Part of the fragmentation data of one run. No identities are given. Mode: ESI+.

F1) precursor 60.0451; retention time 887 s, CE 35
[60.045 1000, 60.058 295, 60.064 855]

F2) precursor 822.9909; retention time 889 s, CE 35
[133.028 832, 230.995 332, 248.021 1000, 345.989 99, 363.015 597, 478.009 113, 593.002 49]

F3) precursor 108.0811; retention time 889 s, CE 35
[52.078 18, 59.964 18, 108.081 1000]

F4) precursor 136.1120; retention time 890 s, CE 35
[121.089 22, 136.112 1000]

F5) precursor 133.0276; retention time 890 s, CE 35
[53.102 887, 56.641 1000, 56.995 995, 61.882 821, 83.520 936, 99.997 960, 106.024 980, 120.723 945]

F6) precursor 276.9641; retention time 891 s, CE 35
[100.025 184, 155.981 148, 173.992 190, 178.998 328, 179.981 631, 197.008 527, 197.992 1000, 218.052 203, 218.065 107, 235.189 505]

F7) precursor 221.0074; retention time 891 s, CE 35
[82.014 103, 100.025 378, 118.035 443, 136.046 255, 179.981 493, 192.949 118, 197.992 1000, 202.997 91, 216.002 404, 221.008 85]

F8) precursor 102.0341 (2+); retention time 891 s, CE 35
[56.966 558, 58.066 158, 60.958 1000, 67.511 184, 74.061 368, 74.097 289, 79.018 796, 88.024 545, 97.008 660, 120.024 148]

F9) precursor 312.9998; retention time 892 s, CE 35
[61.083 99, 78.909 120, 91.055 801, 149.023 257, 176.026 202, 193.133 104, 214.199 1000, 214.212 399, 251.024 130, 303.873 114]

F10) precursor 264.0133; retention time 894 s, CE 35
[120.015 736, 148.112 484, 178.997 377, 179.981 535, 194.946 631, 197.008 392, 197.992 1000, 199.951 385, 199.989 362, 218.000 906]

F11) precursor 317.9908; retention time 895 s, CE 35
[219.017 135, 248.044 435, 254.033 273, 270.064 282, 272.043 184, 272.080 154, 288.074 150, 290.090 917, 295.096 833, 313.106 1000]

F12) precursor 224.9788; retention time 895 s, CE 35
[96.081 235, 134.999 368, 153.009 394, 158.015 385, 176.025 535, 178.947 421, 196.958 398, 201.963 1000, 208.181 140, 219.974 607]

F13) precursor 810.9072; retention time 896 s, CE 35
[252.964 494, 270.701 41, 270.974 248, 271.959 60, 293.991 45, 350.932 300, 367.958 55, 368.942 381, 448.902 53, 465.926 1000]

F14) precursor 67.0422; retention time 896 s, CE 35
[50.512 585, 52.784 728, 57.675 761, 61.151 808, 61.369 590, 67.042 1000]

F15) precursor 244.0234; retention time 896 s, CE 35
[82.014 128, 100.025 401, 118.035 152, 179.981 457, 197.992 1000, 202.997 123, 221.008 161]

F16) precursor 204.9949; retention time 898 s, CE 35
[84.012 76, 100.025 249, 102.022 676, 118.035 154, 120.033 426, 181.978 552, 199.989 1000, 204.994 101]

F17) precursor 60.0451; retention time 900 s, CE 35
[60.045 951, 60.058 327, 60.064 1000]

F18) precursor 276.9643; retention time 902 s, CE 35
[57.071 145, 178.997 103, 179.981 158, 197.008 181, 197.992 449, 218.066 178, 230.933 102, 234.194 117, 235.189 1000, 271.960 105]

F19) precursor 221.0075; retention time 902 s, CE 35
[100.025 417, 118.035 424, 136.046 207, 174.938 69, 179.981 486, 192.949 175, 197.992 1000, 202.997 100, 216.002 302, 221.008 109]

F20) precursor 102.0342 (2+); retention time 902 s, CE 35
[56.966 575, 58.066 132, 60.958 1000, 67.511 165, 74.061 252, 74.097 310, 79.019 532, 88.024 319, 97.008 829, 120.024 181]

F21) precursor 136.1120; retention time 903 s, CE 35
[121.089 24, 136.112 1000]

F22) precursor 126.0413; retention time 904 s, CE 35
[85.051 163, 101.026 920, 102.022 972, 103.025 583, 118.035 168, 119.036 702, 120.014 219, 120.033 715, 121.015 1000, 121.036 593]

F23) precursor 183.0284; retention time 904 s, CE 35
[110.072 59, 136.000 44, 136.996 808, 155.007 1000, 160.012 309, 178.023 507]

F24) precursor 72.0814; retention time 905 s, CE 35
[55.055 137, 57.058 46, 72.081 1000]

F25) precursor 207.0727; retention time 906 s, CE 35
[100.025 495, 102.022 494, 118.035 306, 120.033 560, 143.030 1000, 161.041 379, 183.975 396, 184.012 213, 201.985 777, 202.023 257]

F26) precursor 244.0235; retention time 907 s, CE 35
[82.014 65, 100.025 377, 118.035 232, 179.981 458, 197.992 1000, 202.997 153, 215.956 113, 221.008 186, 233.967 107, 238.972 114]

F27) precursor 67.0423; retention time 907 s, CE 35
[57.005 487, 60.310 502, 63.824 523, 67.042 1000]

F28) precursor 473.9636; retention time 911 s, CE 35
[57.081 723, 136.009 612, 185.212 701, 243.200 689, 290.956 1000, 415.386 785]

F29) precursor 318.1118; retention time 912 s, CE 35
[248.044 484, 254.033 226, 270.064 198, 272.044 159, 272.080 163, 288.075 208, 289.924 160, 290.090 771, 295.096 783, 313.107 1000]

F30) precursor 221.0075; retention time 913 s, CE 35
[100.025 402, 118.035 327, 136.046 159, 162.099 216, 174.984 194, 174.992 221, 179.981 518, 194.941 216, 197.992 1000, 216.002 240]

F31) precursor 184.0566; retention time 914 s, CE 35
[117.051 254, 119.988 216, 135.062 259, 136.996 301, 137.998 1000, 155.007 376, 156.008 903, 161.013 410, 161.041 404, 179.024 395]

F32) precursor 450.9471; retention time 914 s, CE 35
[87.075 659, 203.241 702, 227.002 828, 245.803 661, 248.236 669, 272.946 1000, 290.959 679, 302.224 772, 331.938 691, 349.949 676]

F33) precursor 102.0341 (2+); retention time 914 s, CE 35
[56.966 411, 58.066 114, 60.958 1000, 67.511 126, 74.061 223, 74.097 237, 79.018 424, 88.024 380, 97.008 799, 120.024 166]

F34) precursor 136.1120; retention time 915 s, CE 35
[121.089 20, 136.112 1000]

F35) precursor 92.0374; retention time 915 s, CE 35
[51.007 94, 52.019 1000, 65.027 245, 82.943 103, 92.037 117]

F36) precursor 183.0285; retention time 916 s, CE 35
[110.072 42, 136.000 42, 136.996 806, 153.009 41, 154.010 47, 155.007 1000, 160.012 306, 178.023 488]

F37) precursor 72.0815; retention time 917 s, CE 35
[55.055 146, 57.058 51, 72.081 1000]

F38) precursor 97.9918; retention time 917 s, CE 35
[56.966 1000]

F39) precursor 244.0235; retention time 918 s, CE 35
[100.025 327, 118.035 302, 179.981 464, 197.992 1000, 202.997 178, 215.956 171, 221.008 224, 233.967 145, 238.935 62, 238.973 154]

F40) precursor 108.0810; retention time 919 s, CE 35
[52.992 18, 60.955 18, 73.049 19, 108.081 1000]

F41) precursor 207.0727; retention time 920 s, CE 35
[72.059 117, 100.025 250, 102.022 151, 118.035 221, 120.033 162, 143.030 1000, 161.041 236, 166.046 126, 201.985 146, 202.023 120]

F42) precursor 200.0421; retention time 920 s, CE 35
[136.000 610, 150.976 330, 152.974 300, 154.010 851, 159.016 608, 176.980 155, 177.018 153, 177.026 1000, 194.925 373, 194.986 687]

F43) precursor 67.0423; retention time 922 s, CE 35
[50.345 688, 51.556 723, 57.082 606, 61.625 590, 63.760 708, 67.042 1000]

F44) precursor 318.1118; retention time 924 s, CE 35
[248.044 424, 254.033 231, 270.064 205, 272.044 138, 272.080 184, 288.075 162, 290.090 794, 295.096 705, 313.106 1000, 318.112 149]

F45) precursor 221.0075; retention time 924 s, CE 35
[100.025 341, 118.035 399, 162.100 317, 174.984 373, 174.992 217, 179.981 469, 192.990 233, 194.940 482, 197.992 1000, 216.003 235]

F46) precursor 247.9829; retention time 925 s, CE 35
[66.083 78, 82.869 80, 154.998 860, 160.004 93, 173.009 309, 178.014 1000, 198.988 121, 206.934 165, 224.945 317, 245.253 94]

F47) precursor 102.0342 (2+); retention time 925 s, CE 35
[56.966 366, 58.066 101, 60.958 911, 67.510 221, 74.061 254, 74.097 225, 79.018 477, 88.024 301, 97.008 1000, 120.024 207]

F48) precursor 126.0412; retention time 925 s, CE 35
[84.960 162, 85.051 239, 101.025 1000, 102.022 874, 103.026 642, 119.035 531, 120.014 117, 120.033 686, 121.015 778, 121.036 463]

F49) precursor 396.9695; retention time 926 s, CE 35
[54.025 370, 158.943 333, 192.990 645, 211.000 605, 216.005 655, 240.887 379, 301.993 1000, 361.446 392, 368.885 351, 368.911 356]

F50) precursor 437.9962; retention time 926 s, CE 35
[75.883 285, 75.941 261, 237.248 270, 274.960 1000, 294.720 302, 301.990 347, 362.376 316]

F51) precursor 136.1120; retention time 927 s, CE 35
[121.089 22, 136.112 1000]

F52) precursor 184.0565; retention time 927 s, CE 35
[117.051 268, 118.035 229, 135.062 229, 136.996 306, 137.997 834, 155.007 368, 156.008 1000, 161.013 322, 161.041 351, 179.024 453]

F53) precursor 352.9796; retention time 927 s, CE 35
[124.874 179, 192.989 1000, 211.000 978, 216.005 781, 234.015 526, 239.022 481]

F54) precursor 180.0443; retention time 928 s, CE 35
[116.989 63, 134.999 911, 153.009 1000, 158.015 354, 176.025 518]

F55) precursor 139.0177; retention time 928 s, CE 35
[56.966 1000, 97.992 165, 116.002 191, 134.012 148]

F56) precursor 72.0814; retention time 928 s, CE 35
[55.055 149, 57.058 51, 72.081 1000]

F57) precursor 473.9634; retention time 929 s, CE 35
[52.968 935, 69.042 834, 73.090 731, 126.015 705, 272.946 1000, 293.918 889, 319.778 977]

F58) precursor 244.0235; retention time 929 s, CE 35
[100.025 386, 118.035 296, 179.981 456, 197.992 1000, 202.997 169, 215.956 199, 221.008 260, 233.967 206, 238.935 105, 238.972 145]

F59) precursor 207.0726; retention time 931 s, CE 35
[82.014 141, 100.025 416, 118.035 327, 143.030 1000, 184.083 134, 202.023 232]

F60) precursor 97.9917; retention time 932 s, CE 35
[56.966 1000]

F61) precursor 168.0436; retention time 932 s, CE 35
[84.012 63, 102.022 787, 120.033 630, 122.012 328, 140.022 185, 143.048 53, 145.028 1000, 163.020 59, 163.038 360, 168.044 123]

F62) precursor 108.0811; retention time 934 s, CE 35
[53.043 19, 69.003 16, 94.857 22, 108.081 1000]

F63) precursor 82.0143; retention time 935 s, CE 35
[56.966 52, 58.999 60, 71.030 1000, 77.009 109, 80.035 279, 82.014 99]

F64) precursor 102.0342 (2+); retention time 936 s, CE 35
[56.966 278, 58.066 93, 60.958 810, 74.061 179, 74.097 224, 76.516 95, 79.018 419, 88.024 309, 97.008 1000, 120.024 253]

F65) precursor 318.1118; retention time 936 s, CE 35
[248.044 426, 254.033 269, 270.065 160, 272.044 164, 272.080 153, 288.075 162, 290.091 715, 295.096 737, 313.107 1000, 318.112 140]

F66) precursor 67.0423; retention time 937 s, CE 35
[50.800 873, 56.612 1000, 62.261 842]

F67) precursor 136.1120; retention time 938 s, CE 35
[121.089 22, 136.112 1000]

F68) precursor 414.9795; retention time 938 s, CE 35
[67.094 315, 119.086 785, 167.871 315, 219.117 636, 251.980 1000, 263.316 324, 274.997 718, 301.981 331, 386.894 869, 404.903 424]

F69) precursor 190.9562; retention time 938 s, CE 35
[55.041 73, 59.061 69, 64.965 65, 112.078 75, 148.112 98, 149.930 83, 163.157 68, 175.099 73, 190.956 1000]

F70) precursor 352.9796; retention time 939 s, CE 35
[141.995 154, 192.989 840, 211.000 762, 216.005 713, 216.200 1000, 234.015 702, 239.021 258, 271.701 230, 288.768 163, 301.993 412]

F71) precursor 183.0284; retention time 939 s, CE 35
[118.986 41, 136.000 41, 136.996 843, 154.010 52, 155.007 1000, 160.012 314, 178.023 523, 183.028 47]

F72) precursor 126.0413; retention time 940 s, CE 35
[85.051 206, 101.025 1000, 102.022 898, 103.019 118, 103.026 926, 119.036 622, 120.014 266, 120.033 813, 121.015 997, 121.036 698]

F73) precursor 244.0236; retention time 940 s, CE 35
[100.025 323, 118.035 251, 179.981 393, 197.992 1000, 202.997 135, 215.956 158, 221.008 146, 233.967 148, 238.935 74, 238.972 156]

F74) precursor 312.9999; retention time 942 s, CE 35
[91.055 1000, 134.999 192, 149.023 295, 153.009 272, 158.015 567, 176.025 658, 181.031 252, 199.041 278, 271.929 137, 307.938 143]

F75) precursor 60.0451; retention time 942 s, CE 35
[60.045 1000, 60.058 318, 60.064 934]

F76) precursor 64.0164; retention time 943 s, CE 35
[61.613 802, 64.019 1000]

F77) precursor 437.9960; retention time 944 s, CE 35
[95.875 389, 226.994 406, 251.982 459, 272.961 452, 274.960 1000, 274.997 469, 378.004 392, 389.201 394, 427.872 486, 430.264 449]

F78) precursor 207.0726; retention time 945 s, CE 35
[100.025 434, 104.056 169, 118.035 243, 143.030 1000, 161.041 283, 184.012 194, 198.971 260, 201.986 163, 202.023 260, 203.971 167]

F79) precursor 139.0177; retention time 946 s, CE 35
[56.966 1000, 97.992 178, 116.002 166, 134.013 132]

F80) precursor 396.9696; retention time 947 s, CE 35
[86.888 266, 94.874 270, 192.989 1000, 211.000 646, 216.006 676, 239.020 300, 264.869 282, 294.048 302, 301.990 721]

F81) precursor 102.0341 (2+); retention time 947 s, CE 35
[56.966 350, 60.958 855, 74.061 186, 74.097 226, 76.516 104, 79.018 434, 88.024 257, 90.526 86, 97.008 1000, 120.024 211]

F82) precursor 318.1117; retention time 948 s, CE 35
[230.033 125, 248.044 443, 254.033 230, 270.064 172, 272.043 147, 272.080 139, 288.075 158, 290.090 699, 295.096 646, 313.106 1000]

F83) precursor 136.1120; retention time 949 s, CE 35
[121.089 25, 136.112 1000]

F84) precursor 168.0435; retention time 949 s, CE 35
[84.012 62, 102.022 816, 120.033 634, 122.012 308, 140.022 167, 143.049 56, 145.028 1000, 163.020 62, 163.038 326, 168.044 116]

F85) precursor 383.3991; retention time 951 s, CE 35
[58.903 297, 61.092 341, 68.904 445, 215.183 363, 225.826 666, 248.948 429, 251.194 334, 266.957 1000, 308.935 373, 316.874 358]

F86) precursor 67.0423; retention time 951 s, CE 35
[51.290 572, 54.247 588, 54.538 575, 56.737 648, 58.153 629, 67.042 1000]

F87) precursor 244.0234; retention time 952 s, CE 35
[100.025 401, 118.035 286, 179.981 371, 197.992 1000, 202.997 186, 215.956 211, 221.007 236, 233.967 189, 238.934 96, 238.972 184]

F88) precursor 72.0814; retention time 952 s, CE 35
[55.055 144, 57.058 42, 72.081 1000]

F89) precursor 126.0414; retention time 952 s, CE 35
[85.052 289, 101.025 926, 102.022 1000, 103.026 872, 119.036 462, 120.014 224, 120.033 728, 121.015 768, 121.030 196, 121.036 667]

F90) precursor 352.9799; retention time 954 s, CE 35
[128.076 150, 192.989 1000, 211.000 834, 216.005 752, 230.214 147, 234.016 692, 239.021 332, 301.173 175, 301.983 251, 325.945 151]

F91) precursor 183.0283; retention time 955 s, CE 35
[136.996 834, 155.007 1000, 160.012 311, 178.023 483]

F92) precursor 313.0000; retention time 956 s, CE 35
[91.055 1000, 134.999 340, 149.023 327, 153.010 316, 158.015 673, 176.026 887, 181.031 250, 199.042 384, 220.036 371, 301.987 197]

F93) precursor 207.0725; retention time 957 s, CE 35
[56.972 130, 86.966 120, 100.025 422, 104.056 227, 118.035 229, 120.104 114, 121.019 128, 143.030 1000, 161.041 245, 202.024 295]

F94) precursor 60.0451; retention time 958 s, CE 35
[60.045 1000, 60.058 303, 60.064 897]

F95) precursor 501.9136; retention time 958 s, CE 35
[146.113 297, 155.825 288, 209.847 273, 227.003 317, 250.980 1000, 253.979 299, 273.995 625, 298.729 292, 306.194 252, 393.046 256]

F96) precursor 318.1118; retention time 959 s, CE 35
[248.044 423, 254.033 216, 270.064 194, 272.044 152, 272.080 149, 288.074 168, 290.090 699, 295.096 710, 313.106 1000, 318.111 162]

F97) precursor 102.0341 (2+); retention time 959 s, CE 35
[56.966 258, 60.959 689, 67.511 105, 74.061 150, 74.097 123, 78.998 65, 79.019 293, 88.024 202, 97.008 1000, 120.024 195]

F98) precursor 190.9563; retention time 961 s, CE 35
[105.044 66, 110.987 72, 190.956 1000]

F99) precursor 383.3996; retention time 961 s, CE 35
[159.200 79, 214.059 1000, 248.947 162, 266.957 258, 290.924 136, 301.979 263, 308.039 93, 308.935 134, 316.911 78, 334.907 90]

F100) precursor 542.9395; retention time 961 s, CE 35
[72.083 455, 127.060 559, 199.147 562, 220.272 1000, 250.979 978, 254.224 462, 291.960 721, 301.985 724, 448.848 553, 503.874 528]

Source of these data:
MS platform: Q Exactive
Study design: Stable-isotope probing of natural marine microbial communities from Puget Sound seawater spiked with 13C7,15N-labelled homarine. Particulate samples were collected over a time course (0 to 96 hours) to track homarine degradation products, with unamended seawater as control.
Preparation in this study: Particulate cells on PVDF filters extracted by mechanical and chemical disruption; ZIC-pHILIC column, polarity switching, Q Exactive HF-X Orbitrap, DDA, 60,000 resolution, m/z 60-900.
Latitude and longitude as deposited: 48.15 N, 123.01 W
Treatment: 13C7,15N-labelled homarine
Material: marine particulate matter on filter
Method: HILIC positive mode DDA
Time: 0 hours
Dose: 90 nM
Setting: Puget Sound seawater, 8 m depth, summer
Data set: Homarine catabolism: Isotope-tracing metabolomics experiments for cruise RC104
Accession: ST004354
